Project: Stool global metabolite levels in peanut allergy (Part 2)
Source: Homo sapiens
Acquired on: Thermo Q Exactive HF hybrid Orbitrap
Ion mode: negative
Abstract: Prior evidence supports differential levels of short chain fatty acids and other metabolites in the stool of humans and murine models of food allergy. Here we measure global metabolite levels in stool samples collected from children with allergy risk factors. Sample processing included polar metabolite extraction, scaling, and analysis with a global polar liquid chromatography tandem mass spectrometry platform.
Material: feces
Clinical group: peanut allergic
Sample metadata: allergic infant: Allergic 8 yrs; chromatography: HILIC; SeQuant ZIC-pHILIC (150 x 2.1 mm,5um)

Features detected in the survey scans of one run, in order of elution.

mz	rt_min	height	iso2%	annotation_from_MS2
238.072	6.64	3.1e5	-
187.072	6.69	4.1e5	-
187.108	6.76	2.9e5	-
185.045	6.78	2.4e6	-
111.019	6.88	1.6e6	-
243.062	6.91	4.3e5	-
139.050	7.02	5.4e6	-
85.028	7.02	1.2e6	-
164.071	7.04	2.4e7	-
160.061	7.04	8.6e5	18
133.050	7.04	3.8e5	-
174.098	7.07	8.8e5	-
163.061	7.09	3.9e6	-
243.124	7.12	3.6e6	-
284.114	7.12	4.6e5	-
191.056	7.12	4.2e5	7
229.072	7.12	2.8e5	-
135.030	7.15	6.0e6	-
121.057	7.15	2.0e6	-
89.023	7.24	7.0e6	1
165.022	7.24	5.7e5	-
91.039	7.31	7.1e6	-
138.050	7.31	3.3e6	-
277.108	7.31	2.7e6	-	C15H17O5-
215.092	7.31	7.2e5	-
138.551	7.31	4.3e5	-
71.013	7.31	3.4e5	-
173.081	7.38	3.9e5	-
250.108	7.42	1.4e6	-
135.011	7.45	7.8e5	-
151.026	7.50	5.2e5	-
457.193	7.53	2.9e5	-
150.055	7.53	2.8e5	-
123.988	7.55	4.1e5	-
236.093	7.55	3.5e5	-
265.093	7.55	3.2e5	-
355.100	7.58	3.8e6	2
184.072	7.58	2.0e6	-
130.112	7.58	4.7e5	-
182.094	7.60	5.9e5	-
308.135	7.60	3.2e5	-
585.215	7.60	3.2e5	-
122.065	7.63	2.3e6	-
130.113	7.63	6.1e5	-
365.196	7.63	5.2e5	-
130.086	7.66	5.6e7	-
292.104	7.66	1.0e7	1
245.139	7.66	3.4e6	-
137.104	7.66	7.7e5	-
239.059	7.66	3.3e5	-
448.121	7.68	7.0e5	-
128.034	7.74	1.1e7	-
155.009	7.74	1.1e7	-
269.042	7.74	3.5e6	-
111.019	7.74	2.8e6	-
166.054	7.74	2.9e5	-
201.113	7.76	1.9e6	-
362.063	7.76	9.0e5	-
499.157	7.76	3.9e5	-
206.099	7.76	3.4e5	-
206.046	7.79	3.7e7	-
329.103	7.79	7.5e6	1	C18H17O6-
164.047	7.79	6.9e6	-
139.050	7.79	5.8e6	-
100.052	7.82	1.2e6	-
159.066	7.85	4.9e5	-
267.074	7.88	1.0e6	-
191.056	7.91	3.0e5	-
130.060	7.98	4.1e5	-
194.082	8.03	1.1e6	-
137.104	8.03	9.3e5	-
199.097	8.03	8.8e5	-
202.072	8.03	8.2e5	-
99.044	8.03	4.7e5	-
130.114	8.03	4.7e5	-
144.029	8.05	5.0e6	-
126.019	8.05	8.9e5	-
146.047	8.08	7.4e5	-
130.113	8.08	4.5e5	-
130.059	8.08	4.5e5	-
162.055	8.12	7.9e6	-
202.018	8.12	5.5e5	-
215.056	8.12	2.9e5	-
293.103	8.15	1.4e6	-	C15H17O6-
146.045	8.15	3.4e5	-
137.035	8.19	2.0e6	-
173.056	8.22	7.3e5	-
159.077	8.22	4.2e5	-
150.039	8.22	3.2e5	-
148.043	8.24	1.2e7	-
187.061	8.24	3.9e5	-
154.057	8.27	5.0e5	-
203.082	8.32	4.9e6	-
185.022	8.32	5.4e5	-
207.051	8.34	1.8e6	-
217.108	8.34	7.5e5	3
160.040	8.37	3.0e6	-
194.045	8.37	1.0e6	-
176.035	8.39	8.6e5	-
304.104	8.39	3.5e5	-
181.087	8.44	4.6e5	-
120.049	8.46	5.9e6	-
158.045	8.46	7.2e5	-
241.108	8.49	2.4e7	-
120.551	8.49	5.0e5	-
378.115	8.49	4.4e5	-
171.066	8.49	3.2e5	-
157.025	8.52	8.3e6	1
179.056	8.52	3.5e6	-
309.059	8.52	1.2e6	-
113.035	8.52	5.9e5	-
151.058	8.52	3.6e5	-
280.028	8.54	3.6e5	-
161.045	8.54	2.9e5	-
170.996	8.58	9.5e5	-
290.070	8.58	3.1e5	-
151.025	8.61	5.3e7	-
215.056	8.61	5.4e5	-
152.023	8.61	4.0e5	-
149.045	8.61	4.0e5	-
221.066	8.61	3.1e5	4
161.045	8.61	3.1e5	-
303.060	8.63	7.4e5	-
217.071	8.63	6.8e5	4
187.097	8.66	2.5e7	-
93.044	8.66	1.1e7	-
151.059	8.66	5.4e5	-
173.008	8.66	3.9e5	-
93.546	8.68	8.5e5	-
243.062	8.73	2.3e6	-
182.046	8.73	3.8e5	-
236.077	8.80	3.5e5	-
197.012	8.88	3.1e5	-
193.097	8.90	4.2e5	-
128.395	8.92	3.6e5	-
116.928	8.95	8.3e5	-
101.023	8.95	3.6e5	-
283.078	9.07	8.6e5	-
116.048	9.11	3.7e5	-
116.071	9.13	3.0e7	-
222.041	9.16	1.9e6	-	C10H8NO5-
122.085	9.16	4.3e5	-
105.018	9.21	5.0e6	-
149.045	9.21	3.1e6	-
216.088	9.21	1.4e6	-
173.056	9.21	4.5e5	-
227.023	9.24	6.0e5	-
116.049	9.24	2.8e5	-
215.056	9.27	7.4e5	-
177.040	9.32	2.0e6	-
165.040	9.32	7.1e5	-
323.161	9.32	3.8e5	-
159.066	9.37	1.6e7	-
205.054	9.37	3.3e5	-
269.151	9.37	3.1e5	-
275.077	9.37	2.9e5	-
115.076	9.37	2.9e5	-
114.055	9.45	1.6e7	-
215.092	9.47	3.0e6	-
179.056	9.47	9.1e5	-
203.092	9.47	3.3e5	-
160.061	9.50	3.7e6	-
251.077	9.50	2.8e5	-
243.124	9.53	7.7e6	-	C12H19O5-
121.057	9.53	2.8e6	-
180.066	9.58	1.9e7	-	Tyrosine, C9H11NO3 [M-H]-
202.048	9.58	6.5e5	-
190.093	9.61	7.6e5	-
175.061	9.61	2.9e5	-
135.029	9.64	7.7e5	-
86.036	9.66	6.3e5	-
217.108	9.66	6.1e5	3
254.067	9.66	4.9e5	-
173.081	9.70	3.4e6	-
245.114	9.70	3.4e5	-
167.020	9.73	1.5e6	-
177.040	9.76	1.5e6	-
221.045	9.83	2.9e5	-
386.131	9.88	1.7e6	2
158.045	9.88	5.1e5	-
165.001	9.88	3.3e5	-
165.040	9.93	3.3e7	1
191.056	9.93	2.9e6	-
208.065	9.93	5.8e5	-
149.045	9.93	3.0e5	-
246.098	9.93	2.9e5	-
220.119	9.96	5.6e6	-
158.118	9.96	1.2e6	-
206.103	9.96	6.9e5	-
99.044	9.96	6.7e5	-
209.045	9.96	6.1e5	-
135.029	9.96	5.4e5	-
144.102	9.96	2.8e5	-
160.061	10.01	3.6e5	-
164.038	10.04	1.4e6	-
188.092	10.04	2.9e5	-
277.039	10.09	1.1e6	3
179.056	10.12	1.5e6	-
138.019	10.12	1.4e6	-
138.015	10.12	3.1e5	-
